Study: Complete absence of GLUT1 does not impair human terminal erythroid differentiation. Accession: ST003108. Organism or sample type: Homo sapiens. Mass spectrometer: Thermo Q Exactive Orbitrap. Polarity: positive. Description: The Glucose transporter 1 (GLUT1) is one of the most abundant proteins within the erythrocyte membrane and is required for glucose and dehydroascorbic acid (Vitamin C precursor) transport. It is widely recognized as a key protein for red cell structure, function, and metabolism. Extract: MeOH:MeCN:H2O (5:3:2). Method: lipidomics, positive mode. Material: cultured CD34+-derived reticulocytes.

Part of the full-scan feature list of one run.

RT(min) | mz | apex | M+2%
0.09 | 686.181 | 9.5e3 | -
0.09 | 186.086 | 8.7e3 | -
0.11 | 258.002 | 1.0e4 | -
0.13 | 612.163 | 9.5e3 | -
0.13 | 1219.234 | 8.5e3 | -
0.34 | 344.982 | 1.9e5 | -
0.34 | 346.047 | 1.9e5 | -
0.34 | 386.842 | 1.8e5 | -
0.34 | 283.019 | 1.6e5 | -
0.34 | 360.958 | 1.6e5 | -
0.34 | 131.118 | 1.6e5 | -
0.36 | 217.143 | 1.8e5 | -
0.36 | 215.016 | 1.5e5 | -
0.36 | 362.985 | 1.4e5 | -
0.36 | 309.146 | 1.4e5 | -
0.36 | 342.878 | 1.3e5 | -
0.36 | 429.240 | 1.1e5 | -
0.38 | 289.980 | 1.9e5 | -
0.38 | 453.126 | 1.9e5 | -
0.38 | 247.004 | 1.6e5 | -
0.38 | 397.141 | 1.5e5 | -
0.38 | 529.987 | 1.5e5 | -
0.38 | 415.151 | 1.1e5 | -
0.38 | 239.096 | 9.8e4 | -
0.38 | 545.959 | 9.1e4 | -
0.38 | 664.115 | 8.4e4 | -
0.38 | 378.958 | 7.5e4 | -
0.38 | 379.231 | 7.2e4 | -
0.40 | 333.146 | 2.0e5 | -
0.40 | 428.036 | 1.5e5 | -
0.40 | 331.007 | 1.1e5 | -
0.40 | 304.066 | 1.1e5 | -
0.40 | 290.978 | 9.6e4 | -
0.40 | 613.159 | 9.2e4 | -
0.40 | 267.156 | 7.9e4 | -
0.40 | 375.214 | 5.5e4 | -
0.42 | 184.073 | 1.6e5 | -
0.42 | 219.101 | 1.2e5 | -
0.42 | 322.993 | 9.4e4 | -
0.42 | 168.990 | 8.7e4 | -
0.42 | 261.109 | 8.5e4 | -
0.42 | 348.194 | 5.1e4 | -
0.42 | 243.026 | 4.9e4 | -
0.42 | 266.234 | 4.2e4 | -
0.44 | 457.198 | 1.2e5 | -
0.44 | 505.199 | 9.1e4 | -
0.44 | 235.133 | 8.8e4 | -
0.44 | 291.976 | 7.6e4 | -
0.44 | 499.245 | 6.8e4 | -
0.44 | 229.047 | 6.6e4 | -
0.44 | 308.975 | 5.9e4 | -
0.44 | 399.178 | 5.3e4 | -
0.44 | 159.042 | 5.0e4 | -
0.44 | 350.001 | 4.7e4 | -
0.47 | 405.251 | 1.4e5 | -
0.47 | 170.094 | 7.2e4 | -
0.47 | 389.277 | 6.7e4 | -
0.47 | 140.995 | 3.6e4 | -
0.49 | 352.248 | 1.2e5 | -
0.49 | 154.120 | 1.1e5 | -
0.49 | 467.204 | 1.0e5 | -
0.49 | 140.068 | 1.0e5 | -
0.49 | 222.005 | 4.9e4 | -
0.49 | 158.040 | 2.9e4 | -
0.51 | 221.117 | 1.1e5 | -
0.51 | 451.209 | 1.1e5 | -
0.51 | 262.982 | 8.3e4 | -
0.51 | 267.195 | 4.3e4 | -
0.51 | 241.036 | 3.4e4 | -
0.51 | 296.928 | 2.8e4 | -
0.53 | 425.136 | 1.2e5 | -
0.53 | 508.988 | 2.9e4 | -
0.53 | 440.191 | 2.8e4 | -
0.55 | 140.105 | 1.4e5 | -
0.55 | 382.295 | 9.0e4 | -
0.55 | 234.052 | 8.4e4 | -
0.55 | 156.079 | 4.6e4 | -
0.55 | 233.054 | 4.1e4 | -
0.55 | 179.035 | 2.7e4 | -
0.57 | 278.187 | 1.6e5 | -
0.57 | 179.107 | 1.2e5 | -
0.57 | 285.106 | 5.9e4 | -
0.57 | 335.219 | 4.1e4 | -
0.57 | 378.930 | 3.0e4 | -
0.60 | 223.063 | 1.5e5 | -
0.60 | 341.175 | 1.5e5 | -
0.60 | 281.175 | 8.8e4 | -
0.60 | 295.226 | 6.2e4 | -
0.60 | 279.193 | 5.3e4 | -
0.60 | 277.216 | 3.8e4 | -
0.60 | 318.279 | 2.7e4 | -
0.60 | 724.510 | 2.1e4 | -
0.62 | 868.551 | 1.4e5 | -
0.62 | 287.244 | 1.4e5 | -
0.62 | 298.187 | 1.2e5 | -
0.62 | 429.040 | 5.1e4 | -
0.62 | 146.081 | 3.9e4 | -
0.62 | 136.062 | 3.2e4 | -
0.62 | 173.128 | 3.2e4 | -
0.62 | 145.134 | 2.9e4 | -
